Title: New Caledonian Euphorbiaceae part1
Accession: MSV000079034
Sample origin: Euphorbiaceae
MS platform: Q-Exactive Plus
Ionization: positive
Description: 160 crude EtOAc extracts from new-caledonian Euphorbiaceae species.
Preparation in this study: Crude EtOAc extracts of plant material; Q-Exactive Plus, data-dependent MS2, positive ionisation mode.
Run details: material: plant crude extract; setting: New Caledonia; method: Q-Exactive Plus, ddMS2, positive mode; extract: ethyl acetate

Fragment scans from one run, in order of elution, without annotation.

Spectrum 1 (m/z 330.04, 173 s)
299.0183 1000 / 316.0209 511 / 315.0132 304 / 330.0366 211 / 271.0234 146

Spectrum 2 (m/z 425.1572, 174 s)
226.1548 1000 / 114.0915 520 / 142.0975 284 / 227.1580 152 / 406.2704 109 / 340.2242 70 / 209.1652 67 / 208.1445 61
96.0812 58 / 228.1590 52 / 405.9625 46 / 407.2725 36 / 113.1076 33 / 182.1286 32

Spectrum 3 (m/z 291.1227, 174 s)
249.1122 1000 / 231.1016 737 / 291.1231 364 / 187.0753 306 / 216.0782 267 / 159.0805 206 / 170.0726 162 / 171.0804 137
189.0911 118 / 204.0783 102 / 199.0757 100 / 198.0676 97 / 250.1155 83 / 63.9603 77 / 131.0857 68 / 161.0961 65
232.1055 58 / 143.0858 57 / 221.1176 56 / 217.0847 44 / 219.1009 43 / 153.0701 41 / 129.0697 41 / 157.0652 39
128.0615 31

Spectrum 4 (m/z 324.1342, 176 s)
324.1337 1000 / 307.1070 262 / 279.1124 158 / 258.0867 139 / 264.0893 46 / 135.1162 28 / 308.1099 24 / 81.0702 22
109.1012 21 / 296.1381 20 / 107.0854 19 / 121.1012 17 / 223.0869 16 / 67.0546 16 / 281.0913 15 / 95.0857 13
123.1168 13 / 309.1075 8 / 93.0703 8

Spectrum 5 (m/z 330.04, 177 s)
299.0182 1000 / 316.0208 513 / 315.0131 394 / 330.0366 283 / 315.0859 152 / 271.0232 141 / 287.0186 34

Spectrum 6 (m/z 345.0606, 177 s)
330.0368 1000 / 313.0341 983 / 345.0604 846 / 314.0410 263 / 285.0392 127 / 315.0132 121 / 331.0400 87 / 114.0916 85
329.0291 54 / 285.0744 48 / 98.0968 35 / 137.0597 34 / 301.0338 33

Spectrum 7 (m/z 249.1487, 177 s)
111.0807 1000 / 93.0702 908 / 121.0649 717 / 203.1432 433 / 231.1381 426 / 139.0751 389 / 249.1481 366 / 185.1324 219
81.0704 212 / 95.0860 200 / 119.0854 197 / 145.1011 171 / 107.0859 169 / 161.1323 167 / 175.1479 164 / 213.1271 148
147.0803 146 / 159.1170 144 / 123.0805 137 / 161.0960 136 / 91.0546 133 / 190.1225 125 / 105.0701 116 / 133.1010 114
109.0650 106 / 131.0854 102 / 175.0751 102 / 72.0813 100

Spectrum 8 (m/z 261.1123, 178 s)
201.0909 1000 / 219.1013 692 / 189.0908 466 / 186.0675 145 / 141.0700 109 / 169.0646 109 / 174.0673 101 / 159.0799 91
131.0858 84 / 261.1113 74 / 202.0942 73 / 157.0650 63 / 175.0747 50 / 170.0722 47 / 220.1048 39 / 158.0727 36
191.1069 36

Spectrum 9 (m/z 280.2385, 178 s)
60.0562 1000 / 128.1182 584 / 280.2377 365 / 81.0704 236 / 262.2273 213 / 69.0704 203 / 93.0702 196 / 107.0856 179
212.1753 156 / 135.1163 147 / 72.0561 113 / 149.0231 110 / 144.1126 107 / 194.1650 99 / 95.0857 75 / 109.1012 72
85.0653 33

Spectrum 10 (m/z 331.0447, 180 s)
299.0181 1000 / 331.0439 528 / 316.0204 517 / 271.0229 144 / 300.0221 97 / 315.0106 86 / 317.0249 43

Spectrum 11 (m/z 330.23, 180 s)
299.0182 1000 / 316.0209 502 / 315.0112 239 / 271.0231 127

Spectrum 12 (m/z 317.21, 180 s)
97.0650 1000 / 299.2003 769 / 317.2107 604 / 107.0859 475 / 81.0703 435 / 281.1896 405 / 119.0856 375 / 137.0959 339
133.1010 320 / 93.0700 319 / 109.1013 313 / 159.1164 312 / 105.0701 306 / 121.1012 267 / 147.0799 253 / 259.1684 251
197.1319 247 / 157.1015 245 / 95.0858 241 / 145.1013 240 / 109.0647 215 / 253.1950 148 / 171.1164 142 / 201.1270 140
69.0704 139 / 187.1478 135 / 161.0957 130 / 123.0805 128

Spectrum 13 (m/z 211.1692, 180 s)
109.1012 1000 / 135.1166 659 / 95.0858 428 / 133.1008 267 / 81.0702 253 / 119.0854 242 / 107.0857 232 / 137.0956 214
69.0703 191 / 67.0546 188 / 123.0803 166 / 175.1478 164 / 109.0649 161 / 193.1582 158 / 83.0859 154 / 123.1167 151
151.1115 143 / 83.0494 132 / 93.0702 130 / 151.1479 120 / 121.1010 108 / 69.0339 69 / 55.0548 62 / 147.1164 61
149.1324 58 / 154.0619 55 / 91.0544 47 / 111.0803 45

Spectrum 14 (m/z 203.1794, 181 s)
203.1790 1000 / 147.1165 794 / 95.0858 715 / 109.1013 534 / 119.0855 492 / 133.1009 483 / 147.0800 441 / 105.0700 399
161.1323 360 / 123.1168 349 / 81.0703 324 / 107.0855 296 / 121.1010 274 / 161.0959 193 / 84.9602 180 / 175.1481 146
93.0701 140 / 159.1166 136 / 157.1012 106 / 185.1324 105 / 143.0853 102 / 69.0703 94 / 145.1012 93 / 135.1172 81
67.0548 57 / 121.0648 51 / 55.0548 41 / 134.1044 39

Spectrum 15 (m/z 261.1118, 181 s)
201.0906 1000 / 219.1011 675 / 189.0905 442 / 186.0674 155 / 169.0642 128 / 159.0802 117 / 141.0696 94 / 55.9350 85
174.0671 75 / 202.0943 72 / 170.0723 56 / 157.0647 56 / 131.0852 51 / 191.1059 46 / 175.0748 38 / 131.0489 37
220.1037 36 / 107.0854 34 / 158.0723 34 / 95.0856 34 / 93.0698 32 / 159.1166 31 / 119.0854 31

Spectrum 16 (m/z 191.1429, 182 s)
191.1427 1000 / 107.0856 210 / 173.1320 186 / 135.0803 173 / 121.1010 157 / 149.0958 156 / 133.1009 118 / 149.1325 112
131.0854 111 / 83.0495 109 / 69.0341 108 / 147.1163 90 / 145.1009 75 / 93.0699 67 / 158.1087 65 / 121.0648 60
135.1163 59 / 69.0704 57 / 81.0703 53 / 95.0856 50 / 105.0699 48 / 119.0852 41 / 109.1011 38 / 109.0647 37
105.9629 36 / 61.0111 33 / 97.0652 32 / 137.0958 32

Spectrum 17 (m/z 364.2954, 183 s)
60.0562 1000 / 194.1647 608 / 93.0701 437 / 81.0701 329 / 140.1180 306 / 364.2946 290 / 107.0855 271 / 135.1165 269
346.2848 196 / 328.2741 150 / 212.1752 147 / 72.0561 144 / 114.0912 135 / 98.0967 100 / 95.0856 94 / 109.1012 72
112.0868 50

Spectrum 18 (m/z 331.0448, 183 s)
299.0182 1000 / 331.0443 544 / 316.0207 518 / 271.0231 144 / 315.0135 81 / 300.0220 80 / 114.0915 38

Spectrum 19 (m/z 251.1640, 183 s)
251.1637 1000 / 187.1478 186 / 119.0855 162 / 133.1010 83 / 145.1008 78 / 107.0857 59 / 95.0859 49 / 161.1319 42
205.1581 41 / 147.1165 41 / 163.0755 39 / 121.1011 35 / 81.0702 34 / 159.1170 30 / 215.1423 28 / 189.1639 26
135.1165 25 / 105.0699 19 / 163.1114 18 / 109.1013 18 / 233.1529 18 / 93.0700 17 / 131.0853 17 / 163.1481 15
191.1062 15 / 177.0908 14 / 55.0548 9 / 177.1636 9

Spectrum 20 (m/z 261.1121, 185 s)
201.0907 1000 / 219.1013 583 / 189.0907 440 / 186.0672 141 / 141.0697 92 / 159.0803 85 / 169.0645 83 / 261.1097 76
174.0670 74 / 202.0945 66 / 131.0853 64 / 170.0721 56 / 157.0643 51 / 175.0753 45 / 189.1640 45 / 220.1038 44
191.1063 42 / 173.1326 36 / 95.0857 35

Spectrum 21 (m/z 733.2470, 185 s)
147.0439 1000 / 733.2465 609 / 137.0596 335 / 673.2202 284 / 569.1945 275 / 331.0782 123 / 187.0766 63 / 464.1629 60
205.0462 59 / 535.1573 58 / 326.3953 58 / 602.5090 54 / 69.0339 51 / 163.0761 50 / 260.7833 47

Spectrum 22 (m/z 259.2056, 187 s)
187.1478 1000 / 119.0855 521 / 241.1945 434 / 145.1009 416 / 171.1164 383 / 95.0857 300 / 185.1322 278 / 159.1166 273
259.2057 241 / 107.0857 234 / 121.1011 231 / 157.1007 209 / 147.1164 197 / 109.1014 194 / 93.0701 192 / 133.1011 174
201.1633 169 / 199.1474 167 / 81.0702 155 / 161.1325 154 / 105.0700 144 / 57.0341 137 / 131.0853 114 / 99.0809 110
135.1163 108 / 175.1482 92 / 173.1325 86 / 213.1634 82

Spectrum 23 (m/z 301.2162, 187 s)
137.0958 1000 / 301.2159 908 / 283.2049 769 / 199.1479 529 / 145.1008 344 / 107.0858 341 / 119.0855 331 / 157.1005 302
95.0856 288 / 121.1014 267 / 243.1737 263 / 93.0702 260 / 171.1176 258 / 81.0703 256 / 109.1014 249 / 133.1011 244
147.1165 241 / 203.1426 239 / 159.1167 234 / 265.1942 224 / 185.1320 223 / 143.0852 221 / 227.1426 213 / 177.1269 198
189.1272 192 / 255.2104 189 / 173.1322 182 / 149.0958 180

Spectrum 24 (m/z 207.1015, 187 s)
189.0908 1000 / 161.0958 332 / 207.1012 190 / 190.0941 65

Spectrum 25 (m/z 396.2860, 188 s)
396.2854 1000 / 114.0913 496 / 364.2584 458 / 112.0870 331 / 72.0561 320 / 280.2015 249 / 236.1756 189 / 338.2429 175
154.1333 155 / 109.1011 152 / 140.1180 144 / 60.0562 138 / 69.0704 130 / 142.1338 125 / 81.0703 122 / 378.2738 117
244.1662 117 / 146.0925 114 / 98.0966 109 / 260.1595 102 / 102.0662 98 / 320.2348 92 / 107.0859 92 / 228.1702 89
125.0962 88 / 212.1747 88 / 133.1016 76 / 93.0699 54

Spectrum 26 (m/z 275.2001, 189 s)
199.1476 1000 / 217.1581 533 / 197.1318 325 / 133.1008 310 / 149.0959 296 / 121.0647 285 / 275.1997 281 / 95.0856 278
119.0853 257 / 107.0856 255 / 257.1894 251 / 81.0702 250 / 157.1009 250 / 105.0699 221 / 147.1165 215 / 191.1061 213
93.0699 208 / 145.1008 192 / 109.1010 189 / 159.1163 171 / 121.1010 163 / 161.0955 161 / 143.0852 161 / 215.1425 152
67.0547 145 / 183.1164 142 / 55.0549 140 / 201.1269 130

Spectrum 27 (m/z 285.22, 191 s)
285.2207 1000 / 227.1788 166 / 201.1635 152 / 145.1012 143 / 267.2100 139 / 95.0856 132 / 211.1479 130 / 109.1014 128
173.1322 126 / 157.1012 112 / 159.1165 110 / 119.0855 110 / 107.0857 102 / 213.1634 102 / 171.1166 101 / 81.0703 98
199.1477 98 / 121.1012 91 / 187.1480 89 / 197.1323 88 / 185.1322 88 / 105.0702 85 / 133.1011 82 / 147.1167 82
131.0853 78 / 183.1164 77 / 239.1795 75 / 229.1585 73

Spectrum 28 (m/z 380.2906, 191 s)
348.2641 1000 / 380.2903 608 / 60.0562 387 / 330.2534 385 / 196.1442 370 / 109.1013 281 / 110.0726 256 / 194.1650 250
93.0702 214 / 212.1755 204 / 137.0959 167 / 81.0703 149 / 135.1167 120 / 72.0561 104 / 152.1186 91 / 349.2675 76
107.0857 73 / 95.0495 69 / 94.0782 55 / 119.0854 49 / 95.0857 45 / 222.1967 42 / 125.0952 42 / 192.1493 40
112.0870 38 / 126.1026 35 / 79.0546 32 / 134.1090 32

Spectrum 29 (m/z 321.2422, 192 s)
227.1790 1000 / 173.1325 601 / 159.1166 562 / 145.1006 544 / 95.0859 535 / 81.0703 526 / 201.1637 503 / 109.1013 491
187.1477 478 / 267.2103 475 / 107.0856 459 / 285.2201 420 / 121.1011 397 / 199.1480 395 / 105.0702 385 / 239.1794 384
119.0857 371 / 131.0855 369 / 133.1010 316 / 229.1581 314 / 93.0702 312 / 147.1167 301 / 69.0704 255 / 135.1169 254
245.1901 245 / 157.1012 245 / 111.0805 239 / 171.1167 234

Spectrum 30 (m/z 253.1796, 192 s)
95.0858 1000 / 189.1634 611 / 253.1788 552 / 177.1634 539 / 109.1013 521 / 81.0703 423 / 107.0857 381 / 133.1011 315
121.1011 298 / 149.1321 247 / 119.0855 246 / 99.0443 229 / 147.1165 207 / 93.0701 202 / 97.1014 157 / 235.1687 154
135.1167 126 / 217.1580 115 / 161.1322 105 / 67.0548 101 / 205.1586 101 / 105.0700 100 / 83.0858 99 / 123.1168 92
139.0752 90 / 159.1167 81 / 55.0548 79 / 207.1734 77

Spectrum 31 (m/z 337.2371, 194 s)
135.0803 1000 / 337.2366 370 / 107.0856 343 / 121.1012 341 / 147.1165 320 / 95.0858 291 / 109.1013 252 / 135.1166 250
81.0703 221 / 149.0959 208 / 133.1010 190 / 153.0909 181 / 123.1166 171 / 93.0702 165 / 139.0752 164 / 119.0855 159
161.1321 157 / 283.2044 149 / 149.1320 138 / 111.0804 136 / 145.1010 128 / 105.0700 125 / 271.2051 121 / 159.1167 120
123.0804 119 / 175.1113 119 / 151.0752 117 / 137.0959 113

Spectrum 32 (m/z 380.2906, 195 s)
140.1180 1000 / 98.0967 308 / 380.2904 219 / 60.0563 115 / 348.2639 98 / 212.1754 73 / 72.0561 62 / 109.1014 55
93.0701 55 / 112.0871 53 / 81.0703 51 / 123.0918 46 / 107.0858 40 / 86.0716 40 / 192.1494 38 / 194.1656 36
322.2475 36 / 196.1439 34 / 262.2264 33 / 166.1338 33

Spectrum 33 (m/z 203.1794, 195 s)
203.1792 1000 / 147.1166 702 / 95.0858 522 / 133.1011 396 / 109.1014 369 / 119.0855 335 / 105.0700 277 / 107.0857 273
81.0703 238 / 121.1012 237 / 161.1322 223 / 175.1480 143 / 123.1169 136 / 93.0702 128 / 69.0703 102 / 143.0853 84
171.0800 69 / 157.1010 67 / 67.0546 66 / 145.1010 65 / 161.0957 64 / 159.1165 63 / 84.9600 60 / 91.0544 60
55.0548 59 / 79.0545 47 / 148.1203 47 / 185.1319 46

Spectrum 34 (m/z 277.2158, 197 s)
177.1635 1000 / 121.1011 900 / 107.0856 767 / 119.0856 684 / 123.1167 680 / 95.0857 664 / 81.0703 644 / 109.1013 539
105.0700 479 / 277.2159 442 / 259.2054 439 / 175.1479 429 / 93.0701 386 / 241.1945 368 / 135.1165 343 / 133.1009 336
145.1009 325 / 151.1113 265 / 171.1166 252 / 147.1163 246 / 135.0802 245 / 185.1323 239 / 159.1164 234 / 161.1318 213
97.1014 212 / 149.1325 198 / 109.0650 174 / 83.0859 172

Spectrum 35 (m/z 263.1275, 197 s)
175.0751 1000 / 171.0801 501 / 143.0853 363 / 203.1064 170 / 177.0907 155 / 176.0786 48 / 188.0830 42 / 128.0616 42
172.0837 32

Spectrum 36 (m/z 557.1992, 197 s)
557.1995 1000 / 407.1469 127 / 425.1585 68 / 114.0914 59 / 249.7517 35 / 440.1413 34 / 285.9727 32 / 537.5650 30
111.0648 29 / 70.0175 28

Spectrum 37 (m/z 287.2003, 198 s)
161.0957 1000 / 159.1165 622 / 133.1009 604 / 111.0805 560 / 119.0855 523 / 121.1012 523 / 107.0857 469 / 95.0858 454
145.1010 434 / 287.1997 411 / 81.0703 407 / 93.0701 388 / 177.1271 363 / 105.0699 351 / 187.1479 329 / 131.0853 312
69.0704 286 / 185.1319 280 / 173.1323 267 / 171.1163 266 / 83.0858 259 / 147.1164 256 / 109.1013 256 / 135.1167 224
109.0650 218 / 157.1005 218 / 175.1115 217 / 173.0959 215

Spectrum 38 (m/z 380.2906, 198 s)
348.2642 1000 / 140.1180 716 / 196.1442 621 / 60.0563 459 / 380.2903 391 / 212.1754 266 / 109.1013 262 / 93.0701 248
278.2226 242 / 110.0727 200 / 98.0967 193 / 81.0703 170 / 137.0958 159 / 107.0856 159 / 72.0561 145 / 330.2537 123
64.9530 87 / 194.1651 85 / 112.0872 83 / 85.0648 80 / 95.0859 80 / 95.0493 76 / 126.1022 75 / 152.1189 69
135.1166 69 / 349.2673 59 / 79.0547 51 / 154.1341 48

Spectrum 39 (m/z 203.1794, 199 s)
203.1793 1000 / 147.1167 932 / 105.0701 680 / 133.1011 561 / 119.0856 526 / 95.0858 497 / 109.1013 457 / 161.1324 373
81.0703 270 / 107.0857 238 / 121.1012 224 / 69.0704 148 / 123.1169 137 / 93.0703 104 / 175.1480 96 / 67.0548 83
135.1167 78 / 55.0549 76 / 83.0860 73 / 91.0543 70 / 148.1200 68 / 160.1237 51 / 145.1012 43 / 57.0705 42
159.1170 38

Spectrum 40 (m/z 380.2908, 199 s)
140.1181 1000 / 98.0967 366 / 60.0563 257 / 348.2643 197 / 196.1443 189 / 278.2224 150 / 93.0702 118 / 81.0703 115
380.2904 114 / 141.1216 108 / 349.2676 90 / 72.0562 90 / 109.1013 84 / 110.0727 78 / 107.0858 78 / 212.1758 64
226.1548 54 / 137.0960 54 / 85.0652 50 / 126.1025 47 / 279.2257 46 / 123.0917 44 / 330.2540 43 / 112.0871 38
236.1755 37 / 135.1169 36 / 350.2797 36 / 194.1660 35

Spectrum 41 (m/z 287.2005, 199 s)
161.0958 1000 / 133.1010 557 / 111.0805 531 / 159.1166 531 / 95.0858 448 / 121.1012 427 / 119.0855 402 / 107.0856 401
105.0700 367 / 145.1008 350 / 81.0702 335 / 93.0701 323 / 287.1999 304 / 69.0704 282 / 121.0647 267 / 177.1272 252
187.1480 252 / 95.0493 249 / 171.1164 248 / 83.0859 235 / 162.0990 233 / 131.0854 226 / 109.0649 221 / 173.1322 217
157.1010 202 / 109.1013 201 / 185.1323 182 / 173.0952 172

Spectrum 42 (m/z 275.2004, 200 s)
133.1011 1000 / 275.2003 771 / 105.0701 701 / 119.0856 693 / 147.1167 594 / 81.0703 388 / 91.0546 365 / 93.0702 348
107.0857 345 / 95.0858 339 / 145.1011 325 / 121.1013 291 / 67.0548 254 / 131.0855 242 / 79.0547 227 / 159.1166 215
69.0704 206 / 109.1013 194 / 55.0549 181 / 257.1895 156 / 149.0961 151 / 163.1116 141 / 161.1326 138 / 83.0859 132
173.1322 121 / 117.0700 116 / 135.1168 111 / 109.0650 106

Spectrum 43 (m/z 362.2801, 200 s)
362.2791 1000 / 60.0563 459 / 151.1116 444 / 93.0703 385 / 210.1598 378 / 107.0858 361 / 81.0703 281 / 109.0649 278
344.2696 258 / 112.0871 234 / 123.1168 174 / 109.1015 168 / 212.1760 164 / 69.0340 149 / 72.0562 142 / 135.1165 131
133.1011 116 / 194.1656 116 / 95.0859 98 / 264.2059 73 / 302.2462 68 / 97.0649 64 / 95.0494 63 / 105.0699 62
280.2013 58 / 79.0545 57 / 91.0544 55 / 123.0804 55

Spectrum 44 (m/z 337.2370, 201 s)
135.0803 1000 / 107.0856 442 / 121.1013 354 / 95.0858 354 / 147.1167 351 / 149.0959 327 / 135.1166 314 / 81.0702 289
337.2365 260 / 109.1013 241 / 93.0701 240 / 133.1008 218 / 119.0855 205 / 161.1322 185 / 123.1167 178 / 145.1012 178
111.0804 165 / 139.0754 162 / 153.0907 162 / 105.0702 145 / 149.1322 134 / 69.0704 133 / 159.1169 129 / 137.0956 128
125.0959 111 / 123.0804 109 / 67.0546 104 / 97.0649 103

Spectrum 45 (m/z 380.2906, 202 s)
140.1180 1000 / 98.0967 285 / 278.2223 226 / 380.2899 118 / 60.0562 92 / 348.2634 70 / 123.0917 58 / 81.0701 56
93.0701 51 / 72.0561 50 / 196.1443 42 / 109.1014 39 / 85.0653 37 / 114.0913 35 / 107.0858 35

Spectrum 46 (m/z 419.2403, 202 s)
419.2398 1000 / 359.2186 872 / 360.2224 100 / 109.0648 89 / 114.0913 47 / 301.1774 31

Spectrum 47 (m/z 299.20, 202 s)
299.2001 1000 / 239.1789 375 / 281.1898 359 / 81.0703 336 / 197.1322 335 / 107.0857 306 / 173.0961 294 / 253.1947 280
119.0856 271 / 237.1632 262 / 145.1010 262 / 105.0701 259 / 157.1009 258 / 183.1166 250 / 171.1166 243 / 133.1010 234
93.0701 234 / 159.1167 231 / 95.0858 229 / 185.1322 223 / 121.1011 208 / 211.1480 206 / 131.0854 205 / 241.1587 199
239.1428 193 / 201.1272 180 / 195.1169 176 / 97.0651 172

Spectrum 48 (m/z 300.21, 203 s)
107.0857 1000 / 81.0703 846 / 133.1011 802 / 119.0857 786 / 145.1009 785 / 93.0702 733 / 216.1507 722 / 239.1792 708
159.1167 703 / 121.1012 694 / 157.1012 690 / 171.1168 666 / 185.1322 646 / 95.0858 634 / 173.0962 621 / 241.1948 602
105.0701 599 / 197.1321 583 / 183.1165 548 / 109.1014 537 / 149.0959 535 / 199.1478 529 / 173.1322 499 / 147.1167 493
201.1273 489 / 281.1896 483 / 109.0650 471 / 97.0651 469

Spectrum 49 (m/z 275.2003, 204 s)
133.1011 1000 / 275.2000 938 / 119.0855 843 / 105.0700 835 / 147.1166 683 / 81.0703 512 / 93.0702 482 / 95.0858 440
145.1009 408 / 91.0545 373 / 107.0856 371 / 121.1009 301 / 131.0851 278 / 79.0546 272 / 67.0547 270 / 69.0704 254
159.1162 248 / 109.1011 245 / 55.0549 242 / 161.1322 229 / 215.1434 215 / 173.1319 212 / 135.1164 197 / 257.1888 181
117.0698 174 / 149.0958 160 / 97.0650 158 / 83.0858 156

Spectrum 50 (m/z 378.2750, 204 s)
346.2484 1000 / 210.1597 297 / 278.2221 204 / 196.1440 193 / 151.1116 177 / 60.0562 171 / 109.1013 153 / 110.0725 152
93.0702 138 / 378.2742 119 / 81.0702 116 / 140.1181 96 / 107.0855 89 / 137.0959 89 / 109.0649 65 / 95.0496 65
72.0560 55 / 347.2518 55 / 95.0857 51 / 126.1025 49 / 119.0856 47 / 133.1010 44 / 276.2056 42 / 94.0781 40
135.1169 38 / 98.0967 37 / 236.1755 37 / 152.1188 36

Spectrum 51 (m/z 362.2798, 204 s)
362.2792 1000 / 151.1114 449 / 344.2693 411 / 107.0856 384 / 93.0701 274 / 60.0562 266 / 109.0648 223 / 81.0702 194
69.0340 190 / 210.1598 184 / 109.1012 163 / 280.2014 157 / 212.1753 151 / 123.1167 142 / 133.1010 136 / 72.0560 124
302.2468 109 / 125.0959 102 / 95.0858 88 / 105.0700 76 / 135.1168 66 / 320.2576 65 / 262.1915 63 / 97.0649 63
69.0704 53 / 95.0494 49 / 123.0804 47 / 79.0544 37
